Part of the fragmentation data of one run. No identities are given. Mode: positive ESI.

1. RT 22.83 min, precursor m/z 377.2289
idx|Ion m/z|Height
1|296.2231|100
2|377.2334|83
3|278.2156|19
4|359.2086|16
5|359.2234|8
6|279.2198|5

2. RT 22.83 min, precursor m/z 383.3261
idx|Ion m/z|Height
1|365.3143|100
2|348.2999|39
3|348.2763|36
4|337.1815|20
5|348.2851|15
6|72.0855|14
7|269.0893|9
8|67.0553|9
9|93.0673|5

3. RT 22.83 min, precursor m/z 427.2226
idx|Ion m/z|Height
1|337.2212|100
2|234.1357|49
3|391.1834|45
4|351.1909|34
5|368.1436|26
6|234.1472|21
7|86.0984|13

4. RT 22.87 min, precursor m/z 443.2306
idx|Ion m/z|Height
1|335.2032|100
2|397.2166|85
3|253.1415|48
4|165.0585|23
5|349.1916|23
6|337.2125|22
7|84.9599|6

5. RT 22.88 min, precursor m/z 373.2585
idx|Ion m/z|Height
1|268.9929|100
2|357.0769|75
3|283.0460|39
4|252.9610|38
5|267.0033|35
6|73.0487|32
7|267.9915|17
8|178.9672|12
9|355.2385|11
10|147.0688|11
11|266.9874|10
12|74.0468|10
13|224.9327|9
14|357.0463|8
15|356.0968|8
16|165.0775|8
17|109.0668|7
18|137.0875|7

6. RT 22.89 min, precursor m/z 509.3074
idx|Ion m/z|Height
1|347.2486|100
2|347.2686|44
3|491.2730|35
4|185.0367|5

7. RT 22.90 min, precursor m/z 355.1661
idx|Ion m/z|Height
1|267.0025|100
2|337.2273|90
3|250.9626|69
4|309.1705|38
5|206.0902|21
6|337.1960|20
7|165.0667|9
8|81.0699|7
9|73.0533|6

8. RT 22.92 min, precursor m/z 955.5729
idx|Ion m/z|Height
1|618.3583|100
2|695.4297|63
3|696.3890|46
4|824.4211|36
5|617.3666|31
6|583.3414|31
7|217.1286|29
8|487.2673|29
9|955.5668|24
10|696.4161|24
11|824.4860|23
12|618.3937|22
13|359.2073|22
14|823.4348|18
15|696.4407|17
16|555.3226|15
17|554.3246|11
18|554.3644|11

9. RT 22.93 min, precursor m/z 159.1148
idx|Ion m/z|Height
1|72.9368|100
2|55.9355|40
3|56.9428|19
4|71.9299|17
5|76.9278|5

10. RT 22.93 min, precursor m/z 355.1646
idx|Ion m/z|Height
1|267.0093|100
2|266.9877|67
3|241.0893|36
4|337.2347|32
5|250.9627|28
6|73.0517|22
7|271.1188|19
8|162.0974|15
9|151.0099|14
10|337.2009|11
11|105.0726|6
12|93.0734|6
13|91.0504|6

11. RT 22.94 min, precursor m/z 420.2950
idx|Ion m/z|Height
1|155.1068|100
2|227.1222|48
3|109.0994|46
4|173.1131|35
5|81.0709|27
6|171.0997|23
7|135.1151|21
8|149.0251|20
9|149.1272|17
10|251.1638|17
11|67.0559|15
12|159.1133|14
13|150.0239|13
14|83.0836|13
15|295.2348|12
16|195.1352|10
17|109.1094|7
18|55.0566|5

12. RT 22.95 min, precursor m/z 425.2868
idx|Ion m/z|Height
1|425.2874|100
2|335.2146|18
3|353.2316|8
4|227.0385|5
5|365.2141|5
6|407.2715|4
7|55.9381|3
8|71.0534|2
9|266.0597|1

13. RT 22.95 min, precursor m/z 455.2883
idx|Ion m/z|Height
1|455.2901|100
2|360.2574|20
3|293.1039|2
4|392.1922|2
5|77.0411|2
6|150.0889|1
7|146.0618|1
8|409.1791|1
9|365.1554|1
10|181.0882|1

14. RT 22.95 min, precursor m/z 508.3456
idx|Ion m/z|Height
1|287.1450|100
2|133.1042|33
3|277.2086|32
4|144.1027|11

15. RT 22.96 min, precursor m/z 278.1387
idx|Ion m/z|Height
1|120.0790|100
2|166.0800|39
3|103.0558|31
4|164.0655|20
5|131.0500|17
6|103.0502|8
7|77.0402|5
8|107.0492|4
9|85.0680|4

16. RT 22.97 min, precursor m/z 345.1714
idx|Ion m/z|Height
1|327.2399|100
2|288.1750|47
3|292.1934|35
4|159.0920|26
5|345.1728|19
6|91.0565|13

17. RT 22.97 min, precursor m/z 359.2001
idx|Ion m/z|Height
1|256.1672|100
2|359.2033|28
3|342.0902|20
4|188.1055|17
5|318.0710|15
6|229.2092|13
7|143.0854|10
8|229.0266|10
9|209.1862|9
10|163.1115|8
11|159.1250|5
12|128.0591|5
13|87.0442|4
14|81.0687|4
15|305.2372|4

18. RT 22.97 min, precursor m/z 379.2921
idx|Ion m/z|Height
1|379.2931|100
2|344.2628|87
3|361.2207|73
4|344.2385|66
5|361.2805|58
6|273.1978|51
7|361.2389|44
8|361.3006|44
9|206.8698|33
10|199.1049|32
11|105.0748|16
12|344.2748|14
13|93.0721|7

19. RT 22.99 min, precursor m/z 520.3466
idx|Ion m/z|Height
1|323.2521|100
2|305.2361|19
3|282.0452|13
4|137.1239|12
5|249.1851|10
6|326.9644|9
7|305.2516|8
8|193.1237|7
9|95.0849|6
10|147.0642|6
11|137.1008|6
12|485.3104|6
13|109.0627|5
14|93.0686|5
15|73.0497|4
16|250.0056|4
17|83.0881|4
18|81.0693|4

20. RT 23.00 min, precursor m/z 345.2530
idx|Ion m/z|Height
1|345.2561|100
2|327.2405|32
3|288.1863|31
4|159.0915|28
5|130.0705|15
6|328.0743|3

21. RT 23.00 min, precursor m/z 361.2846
idx|Ion m/z|Height
1|361.2884|100
2|343.2686|28
3|305.2326|14
4|163.1242|9
5|147.0930|8
6|161.1046|8
7|191.1585|7
8|136.0980|7
9|308.1960|6
10|305.2151|6
11|132.0715|5

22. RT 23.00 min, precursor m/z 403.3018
idx|Ion m/z|Height
1|373.0811|100
2|373.1065|54
3|322.2771|36
4|340.2375|31
5|183.0304|28
6|385.2888|27
7|367.2721|26
8|296.0699|23
9|241.0501|21
10|313.0986|18
11|313.0824|12
12|258.1488|11
13|185.0551|9
14|175.1507|9
15|329.1591|6
16|211.0172|5
17|95.0871|3

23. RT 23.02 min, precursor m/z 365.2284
idx|Ion m/z|Height
1|365.2332|100
2|191.0650|8

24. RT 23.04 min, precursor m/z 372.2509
idx|Ion m/z|Height
1|267.9986|100
2|356.0745|42
3|266.9986|40
4|251.9678|40
5|73.0486|31
6|249.9907|22
7|282.0463|16
8|250.9664|15
9|74.0492|13
10|281.0532|9
11|223.9347|9
12|208.0353|8
13|355.1078|8
14|178.9640|7
15|133.0133|6
16|111.0486|6
17|266.0218|6
18|179.9612|6

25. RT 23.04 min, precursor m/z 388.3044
idx|Ion m/z|Height
1|355.0715|100
2|266.9982|90
3|250.9680|44
4|371.0988|26
5|73.0479|25
6|248.9862|18
7|281.0506|15
8|129.0546|12
9|147.0665|10
10|265.0228|10
11|339.0511|8
12|328.0816|8
13|101.0604|6
14|111.0438|6
15|268.9851|5
16|205.0176|5
17|268.9695|5
18|324.1809|5

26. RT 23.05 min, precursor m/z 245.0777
idx|Ion m/z|Height
1|70.0670|100
2|154.0786|93
3|120.0793|29
4|87.0429|22
5|120.0734|20
6|56.9449|9
7|98.0646|6

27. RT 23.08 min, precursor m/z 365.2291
idx|Ion m/z|Height
1|222.1286|100
2|138.9636|59
3|221.1233|25

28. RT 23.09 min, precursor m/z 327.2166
idx|Ion m/z|Height
1|98.9826|100
2|152.0633|41
3|215.0225|24
4|153.0637|21
5|251.0559|20
6|228.0899|19
7|291.2017|14
8|168.0560|14
9|233.0455|13
10|137.0991|10
11|77.0410|9
12|187.0348|9
13|131.0863|7
14|95.0931|4
15|80.9720|4
16|80.9784|4
17|263.2082|3

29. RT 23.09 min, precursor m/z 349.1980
idx|Ion m/z|Height
1|349.2007|100
2|296.2276|53
3|278.2202|12
4|142.1290|6
5|91.0522|5
6|278.2080|5
7|93.0666|5

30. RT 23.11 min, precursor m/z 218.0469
idx|Ion m/z|Height
1|200.1264|100
2|84.0809|19
3|156.1018|15
4|152.1095|12
5|128.1037|6
6|182.1151|4
7|141.0676|4

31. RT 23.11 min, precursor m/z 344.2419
idx|Ion m/z|Height
1|327.0823|100
2|273.1907|82
3|291.1962|81
4|141.0697|36
5|170.0700|35
6|171.1162|30
7|169.0584|30
8|142.0791|25
9|137.0919|20
10|181.1241|15
11|139.0788|13
12|291.1864|13
13|105.0609|12
14|309.2129|10
15|168.0609|10
16|107.0885|4

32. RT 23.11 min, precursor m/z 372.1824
idx|Ion m/z|Height
1|267.9974|100
2|251.9685|53
3|266.9979|50
4|356.0605|32
5|356.0738|30
6|73.0486|28
7|282.0484|23
8|234.1497|20
9|266.0169|17
10|250.9672|17
11|355.1127|16
12|74.0477|10
13|223.9393|9
14|222.9306|8
15|286.0134|8
16|268.9667|8
17|179.9584|7
18|372.1828|7

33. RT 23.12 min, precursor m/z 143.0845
idx|Ion m/z|Height
1|60.9859|100
2|56.9446|65
3|128.0623|65
4|55.9387|30
5|55.9614|26
6|73.9414|20
7|102.0111|17
8|71.0503|17
9|91.0531|16
10|69.9349|14
11|127.0581|13
12|55.0595|13
13|71.9526|10
14|56.9694|9
15|84.9613|5
16|72.9358|5

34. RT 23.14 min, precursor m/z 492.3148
idx|Ion m/z|Height
1|376.2223|100
2|277.1611|83
3|263.1390|61
4|136.0769|52
5|475.2821|41
6|249.1553|41
7|171.1455|31
8|320.2563|31
9|362.2084|20
10|331.2004|19
11|213.1526|15
12|199.1351|15
13|447.2800|15
14|447.2979|15
15|185.1694|14
16|190.1231|9
17|185.1569|9
18|213.1671|5

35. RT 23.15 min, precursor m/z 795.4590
idx|Ion m/z|Height
1|411.2204|100
2|706.4129|99
3|312.1537|72
4|385.2441|21
5|296.1998|12
6|706.4652|9
7|84.0791|9
8|383.2171|5
9|173.0893|4
10|621.3361|3
11|266.1616|3
12|175.1096|3

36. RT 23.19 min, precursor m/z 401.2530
idx|Ion m/z|Height
1|295.2246|100
2|277.2190|34
3|319.2224|23
4|283.1126|16
5|133.0951|15
6|161.1295|12
7|341.1165|12

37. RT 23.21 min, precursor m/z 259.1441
idx|Ion m/z|Height
1|203.1543|100
2|136.1111|62
3|80.0512|48
4|231.1456|22
5|108.0470|11
6|68.0521|10
7|171.8595|9
8|134.0934|7
9|94.0679|5
10|144.8677|4
11|69.0719|4
12|106.0629|4

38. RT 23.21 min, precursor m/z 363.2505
idx|Ion m/z|Height
1|217.0614|100
2|245.1647|53
3|274.1377|28
4|149.0179|21

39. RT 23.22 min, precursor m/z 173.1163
idx|Ion m/z|Height
1|90.9028|100
2|55.9375|25
3|71.0629|18
4|173.1189|11
5|103.0270|11
6|72.9388|9
7|62.9812|9
8|55.0550|5
9|62.9845|3

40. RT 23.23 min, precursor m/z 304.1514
idx|Ion m/z|Height
1|231.1498|100
2|203.1564|65
3|202.1525|33
4|113.0588|30
5|72.9382|24
6|80.0490|20
7|198.1335|16
8|172.8627|15
9|136.1046|13
10|69.0701|5
11|68.0535|5

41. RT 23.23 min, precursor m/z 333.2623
idx|Ion m/z|Height
1|161.0589|100
2|121.1014|65
3|81.0731|53
4|155.1025|49
5|67.0536|16
6|55.0571|15

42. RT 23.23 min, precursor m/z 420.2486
idx|Ion m/z|Height
1|155.1038|100
2|164.1063|71
3|277.2148|68
4|192.1024|46
5|109.0999|36
6|295.2303|33
7|149.0177|29
8|293.2129|22
9|171.0984|17
10|108.0408|16
11|150.0232|15
12|146.1017|15
13|199.1370|13
14|367.2661|12
15|67.0572|12
16|71.0882|11
17|227.0396|10
18|93.0694|9

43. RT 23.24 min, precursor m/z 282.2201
idx|Ion m/z|Height
1|168.0785|100
2|282.2195|77
3|212.1453|34
4|164.1103|32
5|182.1227|32
6|146.0994|28
7|108.0489|16
8|136.1095|15
9|170.0981|14
10|266.0246|13
11|249.9779|12
12|80.0477|12
13|238.1585|10

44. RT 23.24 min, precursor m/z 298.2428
idx|Ion m/z|Height
1|282.0490|100
2|249.9929|41
3|249.9779|34
4|266.0310|21
5|191.9939|21
6|248.9838|19
7|266.0175|16
8|208.0358|16
9|190.9998|15
10|235.0709|13
11|281.0467|13
12|238.1067|10
13|209.0762|9
14|175.1432|6
15|77.0454|6
16|72.9370|6
17|163.9644|6

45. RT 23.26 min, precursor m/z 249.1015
idx|Ion m/z|Height
1|205.0742|100
2|234.0832|66
3|206.0869|48
4|206.0741|16
5|178.0576|15
6|219.0961|10
7|55.9419|8
8|179.0741|7
9|131.0048|6
10|151.0526|3

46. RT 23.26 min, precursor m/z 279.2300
idx|Ion m/z|Height
1|149.0226|100
2|201.0432|21
3|121.0283|10
4|65.0394|5
5|183.0377|4
6|173.0502|3
7|77.0409|3

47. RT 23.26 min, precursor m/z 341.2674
idx|Ion m/z|Height
1|165.0735|100
2|152.0647|91
3|227.0799|78
4|91.0550|67
5|229.0459|34
6|83.0463|27
7|265.0765|24
8|77.0417|20
9|166.0801|19
10|161.1341|19
11|152.0594|18
12|151.0552|18
13|167.0828|10

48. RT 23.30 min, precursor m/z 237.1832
idx|Ion m/z|Height
1|132.9025|100
2|149.9024|51
3|98.9772|36
4|131.0824|34
5|79.0567|24
6|77.0374|21
7|133.9061|21
8|73.0489|20
9|89.0364|17
10|178.0784|16
11|71.9496|15
12|56.9624|14
13|207.0630|9
14|95.0884|6
15|67.0513|5

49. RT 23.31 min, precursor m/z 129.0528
idx|Ion m/z|Height
1|55.9354|100
2|71.9296|38
3|59.9319|12
4|56.9693|12
5|61.9291|5

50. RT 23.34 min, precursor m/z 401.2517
idx|Ion m/z|Height
1|295.2291|100
2|337.1742|88
3|277.2245|46
4|169.1194|45
5|137.0935|24
6|243.0764|19
7|181.0873|18
8|277.2005|17
9|141.1223|16
10|215.0877|15
11|197.0831|14
12|141.1301|12
13|179.1421|9
14|81.0725|6
15|185.0773|5
16|127.1083|4

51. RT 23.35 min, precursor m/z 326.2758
idx|Ion m/z|Height
1|111.0796|100
2|219.9789|31
3|112.0885|15
4|59.0513|11
5|55.0184|5

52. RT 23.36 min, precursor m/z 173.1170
idx|Ion m/z|Height
1|90.9030|100
2|62.9854|18
3|67.0573|17
4|131.9279|17
5|76.0249|16
6|90.9723|15
7|71.0647|11
8|56.9459|8
9|55.0576|8
10|72.9334|7
11|132.0066|6
12|128.0655|6
13|55.9392|6
14|69.0484|4
15|67.0502|4

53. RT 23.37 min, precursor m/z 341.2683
idx|Ion m/z|Height
1|152.0583|100
2|165.0714|41
3|229.0331|39
4|70.0645|34
5|79.0514|30
6|91.0557|29
7|109.0671|27
8|209.0466|25
9|163.1152|16
10|144.0992|15
11|77.0420|15
12|127.0731|14
13|95.0485|12
14|247.0456|7
15|195.0673|6

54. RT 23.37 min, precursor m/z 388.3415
idx|Ion m/z|Height
1|266.9998|100
2|355.0696|97
3|250.9682|51
4|73.0487|25
5|281.0496|22
6|248.9922|19
7|371.0976|18
8|307.2650|17
9|111.0822|15
10|222.9363|14
11|371.1137|12
12|268.9805|12
13|129.0553|12
14|339.0437|12
15|111.0429|10
16|371.0881|6
17|133.0138|6
18|206.9928|6

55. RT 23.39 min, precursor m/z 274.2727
idx|Ion m/z|Height
1|201.0477|100
2|173.0504|22
3|77.0361|8
4|84.9602|6
5|132.9039|5
6|154.0759|4
7|141.0618|4

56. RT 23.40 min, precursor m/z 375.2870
idx|Ion m/z|Height
1|269.0032|100
2|357.2032|72
3|254.9666|65
4|270.9921|59
5|187.0675|49
6|304.2361|44
7|217.0841|37
8|209.0035|29
9|243.0988|28
10|81.0681|27
11|182.1349|27
12|277.2024|25
13|269.9940|25
14|135.0085|24
15|121.1009|22
16|173.1284|20
17|160.1171|19
18|357.0760|19

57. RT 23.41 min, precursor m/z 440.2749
idx|Ion m/z|Height
1|116.0696|100
2|86.0960|47
3|297.2205|44
4|72.0759|14

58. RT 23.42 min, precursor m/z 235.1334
idx|Ion m/z|Height
1|180.8985|100
2|128.9429|23
3|67.0547|17
4|98.9708|7
5|77.0404|6
6|57.0679|5
7|57.0753|5

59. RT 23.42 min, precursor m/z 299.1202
idx|Ion m/z|Height
1|267.0143|100
2|283.0416|56
3|207.0312|24
4|250.9761|20
5|205.0086|18
6|81.0711|15
7|145.0733|5
8|127.0540|5

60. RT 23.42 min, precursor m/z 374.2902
idx|Ion m/z|Height
1|269.9984|100
2|303.2270|64
3|181.1212|23
4|177.1640|23
5|253.9629|21
6|121.0694|19
7|115.0391|19
8|358.0475|16
9|358.0795|16
10|93.0720|13
11|91.0567|12
12|73.0521|7
13|250.9961|7
14|159.1133|5
15|55.0560|3

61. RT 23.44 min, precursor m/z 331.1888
idx|Ion m/z|Height
1|331.1893|100
2|295.2315|66
3|313.0375|42
4|98.9880|29
5|139.0493|23
6|171.1054|19
7|145.0988|17
8|95.0911|14
9|113.0985|5

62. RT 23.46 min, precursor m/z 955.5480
idx|Ion m/z|Height
1|618.3525|100
2|695.4205|36
3|824.4517|30
4|695.3973|25
5|245.1292|17
6|582.3334|17
7|487.2724|17
8|435.2678|16
9|217.1342|16
10|554.3415|11
11|487.2322|10
12|582.3011|8
13|358.2188|5
14|824.4708|5
15|70.0661|4
16|731.4169|4
17|407.2645|3

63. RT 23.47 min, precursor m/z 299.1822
idx|Ion m/z|Height
1|267.0208|100
2|250.9820|72
3|192.9906|47
4|283.0596|38
5|194.9744|25
6|283.0453|15
7|81.0744|12
8|93.0728|9
9|209.0151|7
10|156.8908|6

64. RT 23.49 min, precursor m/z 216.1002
idx|Ion m/z|Height
1|198.1100|100
2|70.0672|44
3|55.0519|4

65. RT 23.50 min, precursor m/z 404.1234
idx|Ion m/z|Height
1|310.0880|100
2|363.1130|62
3|310.1063|41
4|358.1133|39
5|386.1030|35
6|341.2554|28
7|340.1138|27
8|217.0542|27
9|363.1287|26
10|305.2402|21
11|340.0917|16
12|296.0928|15
13|281.0931|15
14|259.0804|14
15|155.0629|11
16|261.0273|10
17|211.0509|9
18|191.1089|8

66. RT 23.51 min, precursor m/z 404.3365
idx|Ion m/z|Height
1|341.2680|100
2|261.0500|63
3|341.2516|24
4|310.0966|23
5|259.0952|18
6|109.0628|18
7|363.1167|16
8|340.0970|16
9|305.2547|15
10|143.0699|14
11|181.0749|11
12|179.1128|11
13|84.9594|10
14|109.0691|6
15|72.9377|5

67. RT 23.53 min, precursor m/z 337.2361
idx|Ion m/z|Height
1|337.2366|100
2|79.0564|8
3|56.9698|7

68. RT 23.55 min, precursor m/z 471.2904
idx|Ion m/z|Height
1|471.2890|100
2|471.2056|49
3|471.3085|28
4|471.1112|19
5|471.2527|9
6|471.1250|5

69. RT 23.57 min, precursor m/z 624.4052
idx|Ion m/z|Height
1|607.3940|100
2|607.3685|64
3|282.1788|62
4|589.4035|49
5|221.0860|32
6|579.4012|26
7|322.2023|24
8|579.3819|20
9|310.1662|14
10|169.0945|14
11|157.1303|14
12|209.1312|12
13|225.1974|8
14|494.2696|6
15|466.3160|6
16|449.2773|6
17|423.2664|6
18|181.1299|4

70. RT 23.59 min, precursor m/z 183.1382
idx|Ion m/z|Height
1|56.9436|100
2|115.0527|58
3|97.9690|45
4|55.9377|37
5|105.0324|30
6|96.9409|29
7|77.0385|27
8|168.0665|11
9|56.9674|9
10|113.9564|9
11|98.9813|8
12|141.9605|7
13|72.9351|7
14|100.9291|4
15|79.0526|4

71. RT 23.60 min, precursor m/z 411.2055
idx|Ion m/z|Height
1|333.1789|100
2|351.1752|31
3|195.0593|23
4|333.1550|15
5|203.0794|12
6|56.9682|8
7|353.2371|5
8|306.1182|5

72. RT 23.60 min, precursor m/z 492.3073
idx|Ion m/z|Height
1|234.1496|100
2|262.1492|28
3|320.2609|10
4|86.0980|5

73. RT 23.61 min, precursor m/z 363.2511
idx|Ion m/z|Height
1|363.2536|100
2|217.0624|14
3|261.0444|12
4|160.9934|2
5|71.9304|1

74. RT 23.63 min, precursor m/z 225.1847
idx|Ion m/z|Height
1|209.0302|100
2|192.9995|86
3|191.0019|11
4|91.0556|10
5|150.9492|9
6|105.0339|8
7|162.9516|7
8|75.0278|6
9|120.9925|6
10|116.9977|6
11|135.0068|4
12|191.0141|4
13|164.9583|3
14|84.9579|3
15|77.0422|3

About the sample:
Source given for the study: vinegar
Mass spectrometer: Agilent 5977B,  TripleTOF5600
Material: commercial vinegar
Dataset: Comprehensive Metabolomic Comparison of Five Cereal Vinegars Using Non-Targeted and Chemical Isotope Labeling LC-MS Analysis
